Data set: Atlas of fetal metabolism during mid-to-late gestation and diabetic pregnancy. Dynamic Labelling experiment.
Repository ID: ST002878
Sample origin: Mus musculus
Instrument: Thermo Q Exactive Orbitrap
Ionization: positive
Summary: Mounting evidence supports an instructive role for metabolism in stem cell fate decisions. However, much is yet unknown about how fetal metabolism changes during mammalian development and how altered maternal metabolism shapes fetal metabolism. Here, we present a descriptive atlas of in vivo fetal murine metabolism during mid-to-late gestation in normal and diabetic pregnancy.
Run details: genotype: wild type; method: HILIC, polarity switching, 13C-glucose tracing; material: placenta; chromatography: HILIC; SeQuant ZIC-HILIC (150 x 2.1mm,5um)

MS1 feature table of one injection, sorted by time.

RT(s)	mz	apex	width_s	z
151	592.8012	5.1e3	21	-
154	130.0861	5.5e4	34	-
154	88.0218	3.1e4	14	-
154	221.1692	2.4e4	24	2
154	161.0917	1.9e4	31	-
154	302.3043	1.3e4	21	-
154	357.9881	7.9e3	64	-
154	508.8444	6.1e3	17	-
154	218.1099	5.8e3	34	-
154	209.0593	4.7e3	94	-
158	112.1081	3.6e4	41	-
158	380.8732	3.2e4	54	-
158	220.1319	1.3e4	51	-
158	108.0446	1.3e4	24	-
158	552.8086	1.3e4	54	-
158	430.8711	5.5e3	44	-
158	128.1431	4.8e3	21	-
161	175.0473	7.5e4	24	-
161	206.0807	3.6e4	27	-
161	113.1092	1.8e4	14	-
161	119.0603	1.6e4	17	-
161	127.0501	1.3e4	31	-
161	96.0447	1.2e4	24	-
161	486.8371	1.1e4	58	-
161	80.0498	1.1e4	24	-
161	192.9644	6.0e3	64	-
161	356.8546	3.9e3	41	-
165	141.0654	4.4e4	14	-
165	446.8448	2.7e4	54	-
165	170.0920	2.0e4	34	-
165	177.0654	2.0e4	24	-
165	362.0218	1.1e4	61	-
165	364.8994	9.2e3	51	-
165	317.9960	8.8e3	64	-
165	424.8627	8.4e3	58	-
165	250.8910	7.7e3	64	-
165	402.0143	7.4e3	38	-
165	423.9594	5.9e3	28	-
165	188.0702	5.7e3	24	-
165	118.0684	5.0e3	63	-
165	127.1227	4.1e3	24	-
165	160.0752	3.9e3	17	-
165	227.1133	3.2e3	21	-
168	169.0577	9.7e3	14	-
168	318.2989	9.0e3	17	-
168	97.0399	8.9e3	14	-
171	168.0651	4.6e4	27	-
171	124.0391	2.7e4	41	-
171	147.0760	1.5e4	24	-
171	112.1196	5.4e3	28	-
171	370.2321	4.4e3	31	-
175	134.0598	5.6e4	13	-
175	150.0547	3.2e4	27	-
175	213.0299	8.9e3	34	-
175	226.0815	8.1e3	27	-
175	250.0926	6.7e3	20	-
175	187.0961	5.5e3	48	-
175	199.1073	5.4e3	31	-
175	227.1018	5.1e3	57	-
175	306.2169	4.9e3	20	-
175	242.1123	4.6e3	17	-
175	332.1841	4.1e3	37	-
178	88.0219	6.5e4	31	-
178	212.0840	2.2e4	53	-
178	254.1166	1.8e4	27	-
178	258.9357	1.5e4	64	-
178	300.1796	8.7e3	51	-
178	236.1672	6.9e3	30	-
178	200.0912	6.9e3	47	-
178	235.0118	6.6e3	37	-
178	346.2210	5.8e3	57	-
178	280.1533	5.6e3	27	-
178	182.0478	5.6e3	37	-
178	290.8832	5.5e3	84	-
178	178.0529	4.7e3	27	-
178	253.1172	4.7e3	27	-
178	133.1009	4.2e3	27	-
178	214.0683	3.8e3	33	-
178	136.0867	3.6e3	43	-
181	266.1378	7.5e4	37	1
181	244.1537	5.8e4	37	1
181	95.0607	5.0e4	103	1
181	171.0761	3.1e4	40	-
181	212.0862	2.2e4	43	-
181	248.1274	1.4e4	30	-
181	206.1172	1.2e4	27	-
181	288.1796	1.1e4	37	-
181	109.0319	1.1e4	17	-
181	246.1135	1.0e4	24	-
181	174.1485	8.2e3	31	-
181	114.1277	6.4e3	84	-
181	238.1066	5.5e3	44	-
181	147.0801	4.8e3	37	-
181	298.1637	4.6e3	23	-
181	176.0291	4.6e3	27	-
181	201.1230	4.2e3	27	-
181	143.0393	4.0e3	30	-
185	95.0858	7.2e4	20	-
185	90.0553	6.5e4	33	-
185	202.1070	6.1e4	27	1
